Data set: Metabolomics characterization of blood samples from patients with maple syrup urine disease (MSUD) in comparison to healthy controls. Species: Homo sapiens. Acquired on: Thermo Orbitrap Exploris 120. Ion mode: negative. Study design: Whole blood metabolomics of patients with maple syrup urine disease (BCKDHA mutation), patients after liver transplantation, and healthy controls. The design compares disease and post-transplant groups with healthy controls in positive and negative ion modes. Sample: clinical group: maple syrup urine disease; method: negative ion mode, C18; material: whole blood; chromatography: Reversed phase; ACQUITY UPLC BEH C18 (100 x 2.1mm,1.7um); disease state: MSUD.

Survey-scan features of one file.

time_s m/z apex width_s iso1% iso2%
33 274.9581 8.7e4 3 - -
33 140.0105 8.0e4 1 - -
33 279.0390 6.3e5 2 13 45
33 190.0043 5.4e5 2 - -
33 197.0680 5.4e5 2 - -
33 174.0303 5.0e5 2 - -
33 333.0941 4.7e5 2 - -
33 184.0591 3.5e5 2 - -
33 338.9292 2.8e5 4 - -
33 171.0080 2.6e5 2 - -
33 278.0437 2.6e5 2 - -
33 217.0339 1.7e5 2 - -
33 396.8878 1.7e5 4 - -
33 228.0853 1.7e5 2 - -
33 192.0012 1.6e5 2 - -
33 262.0697 1.5e5 2 - -
33 412.9010 1.5e5 5 - -
33 176.0273 1.5e5 2 - -
33 461.8867 1.5e5 4 - -
33 256.7671 1.4e5 4 - -
33 197.9399 1.4e5 6 - -
33 242.7902 1.3e5 5 - -
33 486.8335 1.1e5 4 - -
33 324.0468 1.1e5 2 - -
33 387.9552 9.1e4 4 - -
33 268.1038 9.0e4 2 - -
33 276.8636 7.3e4 2 - -
33 320.9971 7.3e5 5 13 -
33 118.0510 5.8e5 5 - -
33 298.1145 3.7e5 3 - -
33 208.9638 3.6e5 2 - -
33 434.9481 3.5e5 5 - -
33 192.9899 3.3e5 2 - -
33 253.9992 2.4e5 2 - -
33 111.0200 2.2e5 2 - -
33 233.0083 2.1e5 2 - -
33 298.9109 2.0e5 5 - -
33 110.9001 1.8e5 5 - -
33 388.8564 1.7e5 4 - -
33 268.0756 1.7e5 4 - -
33 424.9414 1.6e5 4 - -
33 508.8806 1.4e5 3 - -
33 238.0391 1.2e5 6 - -
33 412.8619 1.2e5 2 - -
33 246.0208 1.2e5 3 - -
33 532.9251 1.1e5 4 - -
33 300.9082 1.1e5 4 - -
33 131.9443 1.1e5 6 - -
33 186.0384 1.1e5 4 - -
33 280.8116 1.1e5 4 - -
33 221.9761 1.0e5 4 - -
33 136.9416 9.4e4 5 - -
33 264.0281 9.0e4 1 - -
33 146.0652 8.7e4 4 - -
33 394.0287 8.1e4 2 - -
33 156.0279 7.9e4 6 - -
34 352.9449 6.1e5 5 - -
34 366.9861 5.7e5 3 - -
34 302.9080 5.1e5 4 - -
34 148.0438 4.8e5 3 - -
34 312.9266 4.5e5 5 - -
34 335.0347 3.7e5 3 - -
34 328.1073 3.5e5 2 - -
34 151.0262 3.3e5 3 - -
34 306.9814 2.9e5 5 - -
34 146.9831 2.3e5 4 - -
34 199.0224 2.2e5 3 - -
34 386.8589 2.1e5 4 - -
34 325.1253 2.0e5 4 - -
34 271.1034 1.9e5 3 - -
34 330.8980 1.9e5 4 - -
34 156.9951 1.9e5 6 - -
34 426.8776 1.8e5 4 - -
34 360.1299 1.7e5 1 - -
34 314.8849 1.6e5 5 - -
34 243.0389 1.6e5 4 - -
34 428.8750 1.5e5 3 - -
34 448.9869 1.5e5 3 - -
34 291.0075 1.4e5 4 - -
34 464.9636 1.3e5 2 - -
34 314.7258 1.2e5 4 - -
34 156.9254 1.2e5 4 - -
34 186.0174 1.2e5 5 - -
34 266.8349 1.1e5 4 - -
34 402.8330 1.1e5 5 - -
34 372.8823 1.1e5 4 - -
34 215.0397 1.1e5 3 - -
34 348.8379 1.1e5 4 - -
34 152.9366 1.0e5 5 - -
34 256.9660 1.0e5 2 - -
34 378.9556 9.8e4 5 - -
34 388.9845 9.1e4 5 - -
34 398.8853 8.9e4 3 - -
34 410.9647 8.8e4 1 - -
34 316.8823 8.7e4 5 - -
34 219.9784 8.2e4 5 - -
34 425.0808 7.8e4 4 - -
34 240.9921 7.7e4 5 - -
34 334.1258 7.2e4 4 - -
34 322.9554 4.1e5 6 - -
